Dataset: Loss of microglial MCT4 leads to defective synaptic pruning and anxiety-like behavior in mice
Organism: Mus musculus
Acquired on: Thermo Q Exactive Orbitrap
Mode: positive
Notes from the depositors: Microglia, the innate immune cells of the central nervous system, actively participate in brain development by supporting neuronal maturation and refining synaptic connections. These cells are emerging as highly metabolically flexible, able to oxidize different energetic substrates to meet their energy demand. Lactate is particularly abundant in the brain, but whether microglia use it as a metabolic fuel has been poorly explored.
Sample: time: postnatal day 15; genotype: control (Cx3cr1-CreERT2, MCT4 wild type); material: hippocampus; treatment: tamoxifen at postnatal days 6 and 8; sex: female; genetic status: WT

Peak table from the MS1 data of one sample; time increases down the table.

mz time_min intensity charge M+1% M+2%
106.951 2.06 9.3e3 - - -
147.984 2.06 8.7e3 - - -
105.954 2.06 6.0e3 - - -
189.053 2.06 5.2e3 - - -
779.577 2.06 4.9e3 - - -
274.873 2.06 4.4e3 - - -
87.174 2.06 4.1e3 - - -
284.295 2.06 3.6e3 - - -
401.342 2.06 3.4e3 - - -
791.626 2.06 2.7e3 - - -
748.577 2.06 2.5e3 - - -
78.614 2.06 1.8e3 - - -
331.217 2.06 1.8e3 - - -
267.174 2.07 9.0e3 - - -
424.778 2.07 3.4e3 - - -
429.770 2.07 2.5e3 - - -
728.556 2.07 2.5e3 - - -
158.154 2.08 5.1e4 - - -
702.543 2.08 2.4e3 - - -
94.045 2.08 2.2e3 - - -
415.212 2.09 2.6e4 - - -
252.233 2.09 2.9e3 - - -
90.507 2.09 2.2e3 - - -
89.507 2.10 2.1e4 - - -
111.522 2.10 2.3e3 - - -
90.008 2.10 1.7e3 - - -
263.082 2.11 2.9e4 - - -
89.953 2.11 2.8e3 - - -
766.540 2.11 2.5e3 - - -
360.275 2.11 2.2e3 - - -
760.527 2.11 3.7e3 - - -
268.227 2.11 3.3e3 - - -
143.061 2.11 3.1e3 - - -
87.175 2.11 2.9e3 - - -
813.054 2.11 2.3e3 - - -
260.168 2.12 4.1e3 - - -
364.358 2.13 5.0e3 - - -
338.342 2.13 3.7e3 - - -
443.756 2.13 2.2e3 - - -
181.989 2.13 2.0e3 - - -
103.955 2.14 1.9e4 - - -
258.900 2.14 8.6e3 - - -
105.954 2.14 7.3e3 - - -
278.248 2.14 5.6e3 - - -
84.395 2.14 2.9e3 - - -
129.959 2.14 2.9e3 - - -
92.732 2.14 2.6e3 - - -
341.251 2.14 2.4e3 - - -
326.887 2.14 2.3e3 - - -
158.986 2.14 2.2e3 - - -
825.556 2.14 2.0e3 - - -
478.836 2.14 1.9e3 - - -
84.057 2.15 1.7e4 - - -
74.071 2.15 1.5e4 - - -
88.112 2.15 2.7e3 - - -
130.050 2.15 2.0e3 - - -
787.039 2.15 1.6e3 - - -
227.064 2.16 1.6e4 - - -
299.258 2.17 1.1e4 - - -
281.248 2.17 6.4e3 - - -
294.243 2.17 5.0e3 - - -
822.534 2.17 2.0e3 - - -
90.977 2.17 1.6e4 - - -
122.925 2.17 1.5e4 - - -
78.503 2.17 2.1e3 - - -
409.347 2.17 1.9e3 - - -
267.268 2.17 1.7e3 - - -
302.306 2.18 1.9e3 - - -
297.197 2.20 2.4e3 - - -
702.543 2.21 1.9e3 - - -
101.071 2.22 2.2e5 - - -
79.990 2.22 1.8e4 - - -
375.215 2.22 5.5e3 - - -
316.228 2.22 5.3e3 - - -
263.237 2.22 2.8e3 - - -
81.988 2.22 2.3e3 - - -
410.849 2.22 2.3e3 - - -
342.337 2.22 2.3e3 - - -
797.531 2.22 1.8e3 - - -
280.264 2.23 5.6e4 1 19 -
267.173 2.23 1.9e4 - - -
861.620 2.23 1.9e3 - - -
643.588 2.23 1.6e3 - - -
84.508 2.24 2.7e4 - - -
482.324 2.24 1.7e4 - - -
343.296 2.24 1.4e4 1 19 -
526.293 2.24 9.3e3 - - -
84.284 2.24 4.7e3 - - -
385.347 2.24 4.7e3 - - -
87.398 2.24 3.4e3 - - -
399.770 2.24 2.8e3 - - -
92.732 2.24 2.3e3 - - -
550.629 2.24 2.2e3 - - -
124.923 2.24 2.1e3 - - -
788.549 2.24 2.0e3 - - -
240.232 2.24 2.0e3 - - -
799.038 2.24 2.0e3 - - -
369.429 2.24 1.8e3 - - -
140.082 2.25 8.5e4 - - -
81.045 2.25 5.4e4 - - -
163.076 2.25 3.9e4 - - -
71.061 2.25 2.2e4 - - -
343.154 2.25 2.1e4 - - -
85.040 2.25 1.7e4 - - -
84.057 2.25 1.5e4 - - -
365.136 2.25 1.4e4 - - -
117.066 2.25 1.3e4 - - -
84.044 2.25 5.2e3 - - -
75.055 2.25 4.8e3 - - -
97.076 2.25 3.5e3 - - -
155.994 2.25 3.2e3 - - -
118.065 2.25 3.1e3 - - -
94.053 2.25 2.9e3 - - -
295.227 2.25 2.0e3 - - -
181.988 2.25 1.6e3 - - -
296.259 2.26 4.2e4 1 19 -
200.201 2.26 6.5e3 - - -
318.241 2.26 4.6e3 - - -
354.319 2.26 3.2e3 - - -
279.232 2.26 3.1e3 - - -
796.526 2.26 1.8e3 - - -
146.981 2.27 1.9e5 - - -
74.071 2.27 1.1e4 - - -
104.107 2.28 2.5e4 1 6 -
179.093 2.28 1.5e4 - - -
226.217 2.28 1.1e4 - - -
88.112 2.28 2.7e3 - - -
166.098 2.28 2.0e3 - - -
101.071 2.29 2.3e5 - - -
105.042 2.29 1.4e5 - - -
114.066 2.29 2.8e4 - - -
86.096 2.29 2.4e4 - - -
90.977 2.29 1.2e4 - - -
89.507 2.29 1.2e4 - - -
152.022 2.29 3.0e3 - - -
111.522 2.29 2.4e3 - - -
158.964 2.29 2.1e3 - - -
321.315 2.30 6.4e3 - - -
820.526 2.30 3.7e3 - - -
81.505 2.30 3.6e3 - - -
78.503 2.30 2.2e3 - - -
345.282 2.30 1.9e3 - - -
84.584 2.30 1.8e3 - - -
88.509 2.30 1.6e3 - - -
237.661 2.31 2.2e3 - - -
524.362 2.33 2.8e3 - - -
502.349 2.34 3.0e3 - - -
104.107 2.34 2.2e4 - - -
89.507 2.34 9.1e3 - - -
542.426 2.34 6.9e3 - - -
586.453 2.34 5.5e3 - - -
839.634 2.34 4.2e3 - - -
674.507 2.34 3.0e3 - - -
630.479 2.34 2.9e3 - - -
822.536 2.34 2.4e3 - - -
226.159 2.34 2.1e3 - - -
522.356 2.35 1.6e4 1 31 -
704.523 2.35 1.1e4 - - -
778.573 2.35 7.1e3 - - -
498.400 2.35 6.1e3 - - -
454.374 2.35 6.0e3 - - -
84.284 2.35 5.3e3 - - -
283.263 2.35 5.1e3 - - -
393.741 2.35 5.0e3 - - -
483.328 2.35 3.8e3 - - -
858.600 2.35 3.8e3 - - -
85.393 2.35 3.2e3 - - -
84.395 2.35 2.7e3 - - -
849.560 2.35 2.7e3 - - -
415.262 2.35 2.6e3 - - -
89.953 2.35 2.5e3 - - -
372.348 2.35 2.4e3 - - -
393.321 2.35 2.1e3 - - -
172.103 2.35 1.7e3 - - -
298.274 2.36 2.2e4 - - -
280.264 2.36 1.4e4 - - -
410.348 2.36 6.3e3 - - -
140.082 2.36 5.8e3 - - -
766.533 2.36 5.7e3 - - -
81.505 2.36 5.3e3 - - -
89.617 2.36 3.9e3 - - -
760.643 2.36 2.8e3 - - -
78.503 2.36 2.7e3 - - -
299.259 2.36 2.5e3 - - -
478.330 2.36 2.4e3 2 52 -
190.144 2.36 1.8e3 - - -
305.269 2.37 2.6e4 1 15 -
750.544 2.37 2.3e4 - - -
322.295 2.37 2.2e4 1 16 -
753.563 2.37 1.0e4 1 31 -
793.558 2.37 8.8e3 - - -
678.478 2.37 6.9e3 - - -
366.322 2.37 6.0e3 - - -
327.251 2.37 5.7e3 - - -
272.258 2.37 4.1e3 - - -
349.295 2.37 4.1e3 - - -
87.398 2.37 4.0e3 - - -
728.521 2.37 3.2e3 - - -
399.330 2.37 2.4e3 - - -
824.556 2.37 2.3e3 - - -
